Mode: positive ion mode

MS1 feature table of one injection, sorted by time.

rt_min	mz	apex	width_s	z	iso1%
12.14	580.261	2.6e1	6	-	-
12.14	949.563	1.6e1	4	-	-
12.15	456.268	3.2e1	3	-	-
12.16	115.970	2.2e1	10	-	-
12.16	619.235	2.0e1	9	-	-
12.16	596.217	1.8e1	5	-	-
12.17	513.283	1.9e1	6	-	-
12.17	476.244	1.8e1	3	-	-
12.17	523.247	1.6e1	4	-	-
12.17	223.988	1.3e1	6	-	-
12.18	297.127	2.1e1	3	-	-
12.18	481.281	1.7e1	4	-	-
12.18	142.988	1.6e1	4	-	-
12.19	241.871	1.4e1	5	-	-
12.19	276.618	1.4e1	4	-	-
12.19	335.243	4.6e1	3	-	-
12.21	580.252	3.0e1	5	-	-
12.21	112.523	1.6e1	3	-	-
12.22	140.995	1.9e1	10	-	-
12.23	101.074	1.2e1	4	-	-
12.24	544.295	1.6e1	3	-	-
12.24	545.349	1.9e1	3	-	-
12.25	433.210	4.3e1	14	-	-
12.25	184.985	3.2e1	7	-	-
12.25	182.965	2.6e1	8	-	-
12.25	241.877	1.6e1	9	-	-
12.26	125.971	1.3e1	5	-	-
12.27	433.217	4.5e1	6	-	-
12.27	455.195	2.3e1	8	-	-
12.28	158.963	4.4e1	31	-	-
12.28	336.247	2.0e1	3	-	-
12.28	158.006	1.9e1	6	-	-
12.28	130.976	1.2e1	5	-	-
12.29	113.969	3.4e1	53	-	-
12.29	113.019	2.8e1	5	-	-
12.29	140.996	1.7e1	3	-	-
12.30	415.205	4.2e1	9	-	-
12.30	339.277	1.6e1	7	-	-
12.32	184.987	3.8e1	4	-	-
12.32	165.991	1.6e1	4	-	-
12.32	100.014	1.5e1	7	-	-
12.33	141.988	2.9e1	8	-	-
12.35	369.143	1.2e1	6	-	-
12.35	313.901	1.2e1	7	-	-
12.35	433.211	3.7e1	8	-	-
12.35	143.963	3.6e1	13	-	-
12.35	115.971	2.9e1	36	-	-
12.35	703.340	2.4e1	5	-	-
12.35	145.956	1.6e1	4	-	-
12.37	128.959	1.8e1	3	-	-
12.38	112.522	2.4e1	9	-	-
12.39	184.985	4.2e1	7	-	-
12.39	186.977	2.6e1	7	-	-
12.40	101.076	1.3e1	12	-	-
12.41	130.011	1.3e1	3	-	-
12.42	112.963	1.3e1	3	-	-
12.46	139.989	4.9e1	11	-	-
12.46	111.524	3.9e1	35	-	-
12.46	241.878	1.7e1	10	-	-
12.47	481.296	2.7e1	4	-	-
12.49	141.988	2.6e1	4	-	-
12.51	143.961	3.7e1	4	-	-
12.51	140.996	2.6e1	6	-	-
12.51	544.299	2.5e1	6	-	-
12.52	141.964	3.7e1	4	-	-
12.52	335.256	2.2e1	4	-	-
12.52	112.522	2.4e1	6	-	-
12.54	355.273	2.3e1	8	-	-
12.55	145.956	1.7e1	13	-	-
12.56	143.964	3.6e1	4	-	-
12.57	301.132	2.9e1	7	-	-
12.57	113.020	2.4e1	24	-	-
12.59	301.126	2.6e1	6	-	-
12.60	149.027	4.4e1	8	-	-
12.60	110.023	3.1e1	38	-	-
12.60	142.992	1.6e1	10	-	-
12.60	140.960	1.6e1	4	-	-
12.61	100.514	4.5e1	62	-	-
12.61	184.982	3.9e1	9	-	-
12.61	130.010	1.4e1	8	-	-
12.62	143.959	3.4e1	4	-	-
12.62	158.002	2.3e1	14	-	-
12.62	524.261	2.1e1	4	-	-
12.63	165.990	1.9e1	8	-	-
12.63	137.970	1.2e1	5	-	-
12.64	100.020	1.2e1	4	-	-
12.67	140.998	3.1e1	6	-	-
12.68	522.319	1.5e1	3	-	-
12.68	141.982	2.7e1	4	-	-
12.68	547.286	1.5e1	6	-	-
12.68	101.079	1.5e1	6	-	-
12.71	141.963	3.7e1	5	-	-
12.73	546.290	4.2e1	7	-	-
12.73	340.349	2.5e1	8	-	-
12.74	130.973	1.3e1	5	-	-
12.75	158.966	3.4e1	5	-	-
12.77	143.962	3.4e1	7	-	-
12.78	243.884	2.4e1	5	-	-
12.79	588.336	3.1e1	4	-	-
12.80	489.227	2.1e1	7	-	-
12.81	101.080	1.6e1	4	-	-
12.82	335.244	3.5e1	13	-	-
12.82	158.003	1.4e1	5	-	-
12.83	506.290	1.2e1	4	-	-
12.85	531.232	5.3e1	7	-	-
12.85	141.993	2.0e1	4	-	-
12.85	145.960	1.6e1	4	-	-
12.87	100.017	1.4e1	15	-	-
12.88	473.232	3.3e1	9	-	-
12.89	112.521	2.3e1	27	-	-
12.89	101.076	2.1e1	6	-	-
12.90	531.239	5.4e1	8	-	-
12.90	491.243	4.2e1	8	-	-
12.90	223.991	1.7e1	4	-	-
12.90	548.344	1.6e1	3	-	-
12.91	182.965	3.5e1	8	-	-
12.92	509.255	7.2e1	7	-	-
12.92	158.007	1.6e1	5	-	-
12.92	468.275	1.4e1	5	-	-
12.92	117.962	1.4e1	4	-	-
12.93	565.173	3.5e1	6	-	-
12.93	110.021	2.5e1	9	-	-
12.93	145.956	1.8e1	4	-	-
12.93	567.165	1.2e1	6	-	-
12.94	113.969	2.5e1	7	-	-
12.94	186.979	2.2e1	5	-	-
12.95	140.997	2.6e1	4	-	-
12.95	334.293	2.1e1	4	-	-
12.96	340.345	3.5e1	6	-	-
12.97	184.984	4.5e1	18	-	-
12.98	467.188	1.5e1	3	-	-
12.99	546.290	6.5e1	6	-	-
12.99	747.369	3.6e1	5	1	56
12.99	115.968	2.9e1	13	-	-
12.99	113.016	2.1e1	6	-	-
12.99	977.353	1.3e1	4	-	-
13.00	464.187	2.9e1	5	-	-
13.00	742.406	1.8e1	5	-	-
13.01	901.403	2.3e1	4	2	100
13.01	693.406	4.5e1	7	1	51
13.01	588.324	3.1e1	6	-	-
13.01	158.964	3.0e1	15	-	-
13.01	489.335	1.2e1	6	-	-
13.02	271.075	4.5e1	3	-	-
13.02	336.245	1.3e1	6	-	-
13.03	139.992	6.9e1	44	-	-
13.03	466.193	6.2e1	12	2	49
13.03	926.376	2.7e1	3	-	-
13.03	902.433	2.1e1	6	-	-
13.04	660.325	2.8e1	6	-	-
13.04	303.678	1.8e1	6	-	-
13.04	464.694	1.6e1	7	-	-
13.05	182.961	3.6e1	15	-	-
13.05	243.885	2.6e1	7	-	-
13.05	125.969	1.2e1	6	-	-
13.06	143.963	4.4e1	30	-	-
13.06	112.522	2.5e1	14	-	-
13.08	158.006	1.8e1	5	-	-
13.08	117.967	1.5e1	5	-	-
13.09	184.984	4.8e1	4	-	-
13.10	595.263	5.0e1	5	-	-
13.10	742.408	2.2e1	3	1	55
13.10	467.195	2.0e1	7	-	-
13.11	545.348	6.0e1	8	-	-
13.11	550.375	3.6e1	6	-	-
13.11	747.375	3.1e1	5	-	-
13.11	590.395	1.4e1	3	-	-
13.12	927.354	1.7e1	4	-	-
13.12	165.986	1.3e1	5	-	-
13.12	874.451	5.0e1	5	-	-
13.12	546.362	3.2e1	4	-	-
13.12	113.019	2.8e1	25	-	-
13.12	659.312	2.6e1	4	1	38
13.12	682.302	1.2e1	5	-	-
13.13	335.244	5.6e1	7	-	-
13.13	141.985	3.1e1	6	-	-
13.13	241.873	1.7e1	5	-	-
13.14	140.961	1.3e1	9	-	-
13.15	279.191	2.7e1	6	-	-
13.15	110.022	2.3e1	8	-	-
13.16	489.134	1.4e1	4	-	-
13.16	128.954	1.3e1	4	-	-
13.17	113.018	2.7e1	10	-	-
13.17	354.261	2.5e1	2	-	-
13.18	839.426	1.4e1	4	-	-
13.21	245.220	2.0e1	10	-	-
13.22	263.229	5.0e1	14	-	-
13.22	419.243	2.3e1	9	-	-
13.23	869.418	3.9e1	9	1	56
13.23	433.217	1.3e1	3	-	-
13.25	418.227	3.4e1	9	-	-
13.25	493.143	3.1e1	6	-	-
13.26	143.966	4.3e1	4	-	-
13.26	182.965	3.3e1	9	-	-
13.27	115.971	3.0e1	14	-	-
13.27	110.024	2.1e1	9	-	-
13.28	458.203	1.7e1	7	-	-
13.29	313.896	1.2e1	3	-	-
13.30	243.876	2.4e1	5	-	-
13.30	110.024	2.1e1	9	-	-
13.31	111.524	5.1e1	50	-	-
13.31	142.992	1.6e1	8	-	-
13.33	113.969	3.0e1	5	-	-
13.34	354.258	2.5e1	5	-	-
13.34	117.968	1.5e1	6	-	-
13.35	140.995	3.3e1	9	-	-
13.35	436.227	1.7e1	4	-	-
13.37	263.226	2.9e1	3	-	-
13.39	100.018	1.9e1	10	-	-
13.39	184.986	5.2e1	12	-	-
13.40	115.968	2.0e1	3	-	-
13.41	336.310	4.3e1	5	-	-
13.42	492.253	1.3e1	3	-	-
13.44	531.231	2.2e1	4	-	-
13.45	435.226	3.0e1	5	-	-
13.45	158.010	1.2e1	4	-	-
13.45	473.239	4.2e1	10	-	-
13.45	271.084	4.1e1	4	-	-
13.45	304.964	2.1e1	5	-	-
13.46	578.159	3.0e1	7	-	-
13.47	511.199	2.6e1	7	-	-
13.48	537.147	4.4e1	3	-	-
13.48	142.995	1.8e1	7	-	-
13.50	491.244	4.7e1	7	1	30
13.50	145.958	2.0e1	11	-	-
13.50	271.088	2.9e1	5	-	-
13.51	184.986	5.7e1	7	-	-
13.52	536.152	2.6e1	11	-	-
13.53	270.088	7.2e1	9	-	-
13.53	491.255	5.0e1	4	-	-
13.53	639.080	2.9e1	7	-	-
13.53	270.586	2.1e1	8	-	-
13.53	1023.377	1.7e1	6	-	-
13.54	290.600	5.4e1	16	2	36
13.54	540.153	5.1e1	9	-	-
13.54	271.084	3.9e1	8	2	28
13.54	291.598	2.6e1	9	-	-
13.55	537.162	4.8e1	12	-	-
13.55	143.965	4.2e1	12	-	-
13.55	894.424	2.9e1	4	-	-
13.55	600.371	2.0e1	6	-	-
13.56	506.226	7.0e1	9	-	-
13.56	599.369	2.4e1	6	-	-
13.56	1019.381	2.0e1	3	-	-
13.56	685.066	1.3e1	4	-	-
13.56	336.316	3.2e1	7	-	-
13.56	580.171	2.5e1	8	-	-
13.56	101.080	1.8e1	7	-	-
13.56	988.437	1.8e1	3	-	-
13.57	143.962	5.0e1	8	-	-
13.58	1021.371	3.9e1	12	1	44
13.58	484.243	3.6e1	7	-	-
13.58	271.090	3.1e1	5	-	-
13.59	511.189	3.3e1	6	-	-
13.59	973.372	2.1e1	6	-	-
13.59	113.017	1.9e1	5	-	-
13.59	464.177	1.2e1	3	-	-
13.59	138.982	1.2e1	4	-	-
13.60	263.228	2.8e1	6	-	-
13.61	304.959	2.5e1	5	-	-
13.61	578.142	2.3e1	5	-	-
13.62	158.960	1.7e1	5	-	-
13.62	114.019	1.2e1	5	-	-
13.63	141.982	4.2e1	11	-	-
13.63	457.205	3.2e1	14	-	-
13.63	243.881	2.7e1	4	-	-
13.64	141.001	3.1e1	7	-	-
13.64	601.393	1.3e1	4	-	-
13.65	186.978	3.0e1	4	-	-
13.70	141.956	1.7e1	7	-	-
13.70	117.965	1.2e1	6	-	-
13.71	263.228	3.7e1	7	-	-
13.71	241.877	2.1e1	7	-	-
13.71	313.895	1.5e1	6	-	-
13.72	284.901	1.7e1	6	-	-
13.72	245.879	1.7e1	4	-	-
13.74	482.297	2.6e1	4	-	-
13.74	142.992	1.9e1	3	-	-
13.75	284.905	2.0e1	7	-	-
13.76	143.965	4.9e1	4	-	-
13.76	747.381	3.3e1	5	-	-
13.76	243.881	3.0e1	5	-	-
13.76	158.970	1.8e1	4	-	-
13.76	125.971	1.2e1	9	-	-
13.78	113.020	4.1e1	61	-	-
13.78	145.958	2.6e1	9	-	-
13.78	110.022	2.6e1	20	-	-
13.81	143.961	4.7e1	3	-	-
13.81	525.338	4.3e1	6	-	-
13.82	115.969	2.8e1	27	-	-
13.82	156.991	1.5e1	7	-	-
13.82	256.907	1.4e1	6	-	-
13.83	113.968	2.2e1	17	-	-
13.83	491.148	3.1e1	10	-	-
13.84	337.260	6.3e1	4	-	-
13.84	182.965	3.7e1	9	-	-
13.84	429.299	2.1e1	5	-	-
13.86	186.977	3.4e1	9	-	-
13.86	145.961	2.7e1	6	-	-
13.86	742.403	2.0e1	3	-	-
13.86	465.229	1.3e1	3	-	-
13.87	112.521	3.6e1	57	-	-
13.88	101.076	2.0e1	9	-	-
13.88	117.963	1.4e1	9	-	-
13.89	337.256	5.7e1	5	-	-
13.89	457.199	1.9e1	5	-	-
13.90	458.216	1.3e1	8	-	-
13.93	245.875	1.8e1	5	-	-
13.94	182.962	3.9e1	7	-	-
13.94	144.986	2.1e1	7	-	-
13.94	435.223	2.1e1	8	-	-
13.98	186.978	4.1e1	5	-	-
13.99	317.204	1.9e1	5	-	-
13.99	381.232	1.5e1	6	-	-
13.99	115.972	2.6e1	6	-	-
13.99	635.380	1.3e1	2	-	-
14.00	550.354	2.7e1	6	-	-
14.00	110.025	2.1e1	7	-	-
14.00	101.016	1.4e1	10	-	-
14.00	650.360	1.3e1	3	-	-
14.02	111.527	5.3e1	5	-	-
14.03	284.905	2.1e1	17	-	-
14.03	241.878	1.6e1	5	-	-
14.05	100.014	1.7e1	5	-	-
14.05	117.966	1.5e1	9	-	-
14.06	110.021	2.2e1	8	-	-
14.06	566.524	1.5e1	5	-	-
14.08	615.374	2.3e1	4	-	-
14.10	142.991	1.6e1	5	-	-
14.11	101.078	3.0e1	6	-	-
14.11	182.965	3.5e1	11	-	-
14.13	417.214	4.3e1	5	-	-
14.13	452.368	3.8e1	3	-	-
14.13	138.978	1.8e1	4	-	-
14.13	286.896	1.6e1	7	-	-
14.14	261.218	6.0e1	6	-	-
14.14	600.380	3.9e1	5	-	-
14.14	332.128	3.6e1	4	-	-
14.15	100.018	1.8e1	17	-	-
14.15	241.880	1.6e1	6	-	-
14.15	223.166	1.3e1	3	-	-
14.16	261.213	5.1e1	4	-	-
14.16	332.134	3.0e1	6	-	-
14.16	109.108	1.8e1	4	-	-
14.16	165.989	1.8e1	5	-	-
14.20	223.984	2.5e1	13	-	-
14.20	110.024	1.9e1	11	-	-
14.20	552.502	1.5e1	6	-	-
14.21	806.326	5.7e1	9	-	-
14.21	691.357	3.3e1	5	-	-
14.21	668.334	2.6e1	5	-	-
14.21	775.342	1.3e1	6	-	-
14.21	566.516	1.2e1	4	-	-
14.22	867.243	4.9e1	6	-	-
14.22	749.373	4.7e1	5	-	-
14.22	869.225	3.0e1	4	-	-
14.22	737.869	2.6e1	4	-	-
14.22	744.500	2.6e1	4	-	-
14.22	651.370	1.8e1	5	-	-
14.22	798.479	1.8e1	4	-	-
14.22	627.301	5.4e1	3	-	-
14.22	1096.065	4.1e1	4	-	-
14.22	869.255	3.7e1	8	-	-
14.22	833.234	2.3e1	3	-	-
14.22	686.380	2.0e1	4	-	-
14.22	720.390	1.7e1	4	-	-
14.23	765.328	5.7e1	5	-	-
14.23	807.338	4.6e1	3	-	-
14.23	513.362	3.4e1	7	-	-
14.23	708.358	3.0e1	5	-	-
14.23	631.358	1.9e1	4	-	-
14.23	735.871	1.7e1	6	-	-
14.23	158.963	1.2e1	4	-	-
14.24	738.365	6.9e1	5	-	-
14.25	1095.059	3.7e1	5	-	-
14.25	145.956	2.4e1	6	-	-
14.25	609.315	1.6e1	4	-	-
14.25	809.293	1.5e1	7	-	-
14.26	736.394	7.3e1	4	-	-
14.26	649.360	4.8e1	3	-	-
14.26	551.381	4.6e1	3	-	-
14.26	758.459	1.9e1	4	-	-
14.26	253.175	1.7e1	4	-	-
14.26	382.684	1.4e1	4	-	-
14.27	352.305	6.7e1	5	-	-
14.27	270.089	2.9e1	4	-	-
14.27	374.285	1.7e1	4	-	-
14.27	337.139	2.0e1	5	-	-
14.27	181.124	1.5e1	5	-	-
14.28	381.216	2.4e1	5	-	-
14.28	110.020	1.5e1	5	-	-
14.29	583.377	5.4e1	3	-	-
14.29	765.351	4.7e1	5	-	-
14.29	625.284	4.5e1	7	2	55
14.29	317.199	3.4e1	5	-	-
14.29	631.369	2.9e1	4	-	-
14.29	365.228	2.8e1	3	-	-
14.29	264.232	2.6e1	5	-	-
14.29	770.308	2.6e1	6	-	-
14.29	254.082	1.7e1	5	-	-
